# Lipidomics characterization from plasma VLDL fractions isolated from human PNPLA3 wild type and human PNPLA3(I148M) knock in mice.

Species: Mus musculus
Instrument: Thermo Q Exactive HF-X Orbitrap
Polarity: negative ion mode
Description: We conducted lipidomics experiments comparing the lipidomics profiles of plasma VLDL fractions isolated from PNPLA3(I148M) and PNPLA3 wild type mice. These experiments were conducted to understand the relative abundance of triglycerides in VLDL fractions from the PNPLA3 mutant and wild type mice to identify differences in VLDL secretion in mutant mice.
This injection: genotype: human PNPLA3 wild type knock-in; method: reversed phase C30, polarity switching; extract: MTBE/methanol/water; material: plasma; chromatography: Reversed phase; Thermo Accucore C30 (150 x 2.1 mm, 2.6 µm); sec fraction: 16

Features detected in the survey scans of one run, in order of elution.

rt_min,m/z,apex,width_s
4.59,235.9193,6.2e4,4
4.59,490.8585,5.3e4,12
4.62,334.0267,5.9e4,12
4.62,573.8909,5.0e4,16
4.63,248.8306,8.6e4,37
4.63,236.9298,8.4e4,31
4.65,326.2703,1.2e5,8
4.68,534.8675,5.0e4,8
4.68,636.8778,4.9e4,10
4.68,231.0484,3.9e4,6
4.69,362.8760,6.3e4,11
4.69,514.8941,5.2e4,12
4.69,312.9200,4.6e4,20
4.71,250.1593,7.3e4,34
4.71,250.9806,6.5e4,12
4.71,572.8217,5.3e4,10
4.71,212.9789,4.9e4,9
4.72,244.0554,6.7e4,47
4.72,634.8808,4.6e4,25
4.74,490.8587,7.3e4,56
4.74,347.8762,4.5e4,8
4.75,623.8651,7.2e4,5
4.78,272.0507,5.6e4,8
4.80,247.7959,6.6e4,34
4.80,494.8528,6.6e4,25
4.80,230.0415,5.4e4,7
4.80,621.8682,4.6e4,13
4.81,230.9560,6.4e4,11
4.82,249.9637,5.2e4,16
4.87,514.8936,7.7e4,18
4.87,250.9805,5.7e4,7
4.88,554.9394,6.4e4,9
4.88,249.9641,5.1e4,6
4.90,472.9111,5.6e4,56
4.90,316.0962,4.9e4,22
4.91,844.9468,6.2e4,11
4.91,534.8669,5.7e4,8
4.91,229.0495,5.3e4,7
4.91,540.9238,5.2e4,32
4.93,224.8202,1.1e5,14
4.94,248.9494,2.0e5,4
4.94,452.9232,6.3e4,32
4.94,251.0917,6.2e4,11
4.94,587.9064,5.6e4,18
4.97,243.0606,5.1e4,11
4.99,568.3625,9.5e4,14
4.99,548.8824,6.0e4,18
5.02,584.8409,8.3e4,36
5.02,466.9448,7.9e4,123
5.02,229.0080,7.3e4,12
5.02,212.8818,6.0e4,26
5.02,576.8824,5.8e4,7
5.02,538.8373,4.8e4,8
5.02,225.9081,4.8e4,14
5.02,600.9192,4.4e4,9
5.06,362.8761,7.3e4,13
5.06,621.8680,5.7e4,9
5.08,242.1765,8.0e4,32
5.08,588.8354,6.3e4,40
5.08,505.9033,6.1e4,6
5.08,598.9219,5.0e4,8
5.08,460.8920,4.7e4,7
5.09,230.9560,5.9e4,6
5.09,229.0502,5.5e4,6
5.09,494.8718,5.2e4,9
5.11,642.8070,9.1e4,35
5.11,632.8832,5.0e4,21
5.11,688.7865,4.6e4,5
5.11,636.8774,4.0e4,4
5.12,590.8977,7.6e4,76
5.14,250.1592,8.7e4,23
5.15,272.0509,5.7e4,16
5.15,253.0823,4.5e4,5
5.17,554.9389,5.8e4,6
5.17,312.9197,3.8e4,13
5.18,522.9098,6.4e4,11
5.18,339.2008,4.9e4,8
5.20,301.5273,4.5e4,20
5.21,602.8535,7.7e4,122
5.23,249.1171,8.9e4,117
5.24,248.8309,8.2e4,25
5.24,229.0081,6.6e4,13
5.27,230.9560,5.0e4,5
5.27,212.9877,4.6e4,6
5.29,576.8831,7.5e4,11
5.29,480.9606,7.2e4,7
5.29,371.1189,7.2e4,41
5.29,316.9606,5.3e4,18
5.30,353.9544,5.1e4,10
5.30,304.9145,4.6e4,8
5.32,668.8422,4.9e4,13
5.32,372.1137,4.8e4,8
5.33,494.8530,6.2e4,6
5.33,587.9060,4.0e4,8
5.34,249.2140,6.7e4,19
5.34,644.8054,6.5e4,7
5.34,272.0508,6.4e4,14
5.36,540.9236,6.7e4,48
5.36,573.8916,5.4e4,12
5.36,312.9191,3.8e4,10
